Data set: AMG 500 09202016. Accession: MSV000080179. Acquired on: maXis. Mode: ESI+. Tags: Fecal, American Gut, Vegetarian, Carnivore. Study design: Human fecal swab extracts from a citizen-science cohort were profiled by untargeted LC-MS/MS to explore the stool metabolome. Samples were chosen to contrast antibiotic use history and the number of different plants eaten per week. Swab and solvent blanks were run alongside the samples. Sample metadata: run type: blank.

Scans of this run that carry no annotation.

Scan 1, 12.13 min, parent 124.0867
100.9539  79; 124.0875  999

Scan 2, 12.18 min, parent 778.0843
226.9363  40; 243.9405  88; 246.9249  67; 248.9136  40; 315.9395  45; 317.9350  134; 449.9630  77; 561.9813  46; 564.9789  39; 693.9929  999; 695.0042  118; 736.0446  264; 737.0406  66; 778.0866  47

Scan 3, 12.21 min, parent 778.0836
175.1337  78; 241.9483  118; 243.9388  144; 317.9360  163; 521.9542  74; 541.9617  67; 561.9721  134; 579.9804  62; 693.9215  66; 693.9892  999; 695.0023  92; 736.0343  430; 737.0403  115; 778.0914  115

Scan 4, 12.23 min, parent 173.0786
84.0400  45; 126.9719  69; 173.0785  999

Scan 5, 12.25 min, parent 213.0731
195.1211  92; 213.0725  999

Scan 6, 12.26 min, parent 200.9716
114.9491  310; 127.9751  130; 133.9615  114; 141.9371  130; 155.9763  179; 156.9801  94; 159.0894  139; 160.0571  53; 174.9939  135; 177.9546  436; 182.9617  69; 200.9727  999

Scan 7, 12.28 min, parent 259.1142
89.0585  106; 90.9774  92; 137.1318  81; 217.1246  72; 257.0989  47; 259.1173  999

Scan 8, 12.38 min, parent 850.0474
185.9512  37; 227.9250  43; 232.9211  43; 245.9355  102; 246.9243  57; 299.9218  40; 320.9310  35; 368.9781  34; 471.9605  31; 675.9821  106; 694.0009  29; 807.9991  999; 809.0056  218; 850.0476  109

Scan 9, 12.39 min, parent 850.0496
228.9172  23; 243.9413  24; 245.9364  104; 246.9176  63; 256.9715  32; 266.9251  31; 299.9259  25; 543.9645  45; 563.9623  52; 675.9855  74; 693.9788  54; 808.0032  999; 809.0036  118; 850.0464  86

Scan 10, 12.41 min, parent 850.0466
212.9153  35; 241.9510  42; 243.9387  50; 245.9363  87; 246.9199  30; 247.9359  36; 299.9240  55; 317.9333  40; 543.9606  32; 675.9838  133; 808.0020  999; 809.0020  158; 810.0057  32; 850.0386  141

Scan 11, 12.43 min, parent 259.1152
157.0785  87; 177.1627  53; 259.1169  999

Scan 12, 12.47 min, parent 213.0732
149.9099  143; 168.9243  140; 173.1714  136; 195.1271  121; 196.1215  125; 213.0730  999

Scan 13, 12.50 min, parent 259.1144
123.1157  68; 161.1327  123; 207.8759  87; 208.8807  92; 213.0816  133; 226.8943  131; 235.9579  80; 236.8827  87; 246.9595  97; 255.8963  94; 259.1165  999

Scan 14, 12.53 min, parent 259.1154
97.0620  58; 97.1016  61; 110.9464  53; 125.0957  58; 173.8803  41; 207.8784  56; 208.8866  87; 229.9255  41; 230.8907  56; 234.8776  51; 236.8792  43; 243.8999  45; 248.8841  56; 259.1145  999

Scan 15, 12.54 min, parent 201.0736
114.9476  98; 114.9720  329; 128.9501  205; 131.9712  94; 137.9594  114; 148.9627  98; 149.1388  127; 153.9547  189; 155.9733  104; 158.9611  407; 176.9719  316; 177.9613  225; 178.9751  153; 201.0747  999

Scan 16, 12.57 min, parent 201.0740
91.9533  89; 114.9703  396; 116.9710  115; 125.9611  151; 128.9509  299; 146.9607  307; 153.9494  86; 155.9823  157; 156.9731  86; 158.9614  168; 167.0342  106; 176.9717  567; 187.0785  145; 201.0725  999

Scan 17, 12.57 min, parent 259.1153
141.1356  75; 144.0645  67; 179.2002  35; 208.8879  130; 213.0738  52; 231.9015  130; 236.8704  52; 236.8914  70; 252.9481  82; 257.1029  87; 259.1140  999

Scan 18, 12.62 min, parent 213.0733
89.0611  108; 133.0843  90; 160.9019  97; 168.9175  50; 170.9151  126; 172.9463  108; 186.1814  65; 188.9177  108; 195.1244  357; 205.9352  112; 213.0733  999

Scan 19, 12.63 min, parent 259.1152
97.9670  67; 143.9076  53; 179.0004  43; 187.0588  79; 211.9018  34; 214.0686  75; 225.8842  101; 251.9111  51; 254.8771  55; 259.1158  999

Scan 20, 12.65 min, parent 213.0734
85.0996  76; 135.1143  69; 149.9567  86; 151.9323  88; 162.9013  51; 174.9930  56; 179.8775  34; 188.9245  291; 195.1245  81; 196.1230  64; 201.9251  86; 213.0735  999

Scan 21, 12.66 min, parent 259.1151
127.9921  63; 173.1602  113; 179.0008  60; 198.9142  78; 207.8742  83; 208.8844  73; 212.0121  88; 213.0754  70; 219.9335  90; 223.0454  63; 225.8895  70; 233.8946  90; 235.8615  70; 259.1159  999

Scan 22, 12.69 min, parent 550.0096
95.0148  185; 115.9650  457; 131.9779  178; 133.9691  632; 151.9801  411; 247.9286  196; 319.9272  171; 470.9964  191; 473.4798  194; 526.9882  999; 527.4944  205; 527.9932  196; 536.9943  328; 537.9928  265

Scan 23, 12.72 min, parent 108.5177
85.9455  215; 85.9697  186; 86.0042  441; 87.0045  999; 96.0064  333; 97.0076  627

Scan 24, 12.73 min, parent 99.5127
87.0045  999; 88.0055  227; 90.9510  85; 92.9596  69; 96.0095  925; 97.0095  912; 97.9870  41; 98.0061  282

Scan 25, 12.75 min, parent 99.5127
74.9363  72; 82.9956  112; 87.0040  885; 88.0060  383; 89.0041  123; 90.9473  125; 92.9458  74; 96.0103  999; 97.0090  656; 97.0587  81; 97.8644  25; 98.0075  155

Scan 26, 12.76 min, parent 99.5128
87.0040  355; 88.0044  174; 96.0087  391; 96.1333  24; 97.0099  999; 98.0078  90

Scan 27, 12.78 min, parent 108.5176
80.9317  200; 86.0073  303; 87.0060  999; 88.0067  478; 89.9068  151; 94.9938  309; 95.1068  73; 96.0083  266; 97.0114  430; 99.8648  79; 99.9451  115; 104.0316  151; 106.0152  636; 107.0100  775

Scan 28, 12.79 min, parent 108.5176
79.9412  282; 84.9375  174; 85.0079  168; 88.0032  188; 89.0012  288; 93.0224  342; 96.0108  228; 97.0106  999; 98.0138  80; 100.0172  335; 102.9473  168; 106.0141  610

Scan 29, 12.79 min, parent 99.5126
79.0014  107; 83.0871  69; 87.0025  170; 88.0065  470; 88.9983  54; 92.9522  37; 96.0098  747; 97.0096  999; 97.0486  83; 98.0052  110

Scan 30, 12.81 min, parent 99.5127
74.9352  48; 87.0024  58; 88.0044  132; 89.0012  55; 92.9480  30; 96.0136  62; 97.0099  999; 98.0077  76

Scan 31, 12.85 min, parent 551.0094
74.9387  203; 95.0105  277; 115.9613  416; 117.9604  416; 133.9733  490; 151.9802  288; 229.9197  326; 247.9330  470; 471.9855  552; 480.9905  426; 481.9935  226; 527.9917  999; 528.9927  521; 536.9988  868

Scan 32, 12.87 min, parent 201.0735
107.9483  124; 114.9715  689; 117.9357  175; 119.0034  63; 128.9512  574; 135.9456  225; 146.9594  349; 153.9553  232; 158.9626  535; 159.9649  78; 170.9835  102; 176.9725  999; 190.8014  89; 199.0686  72
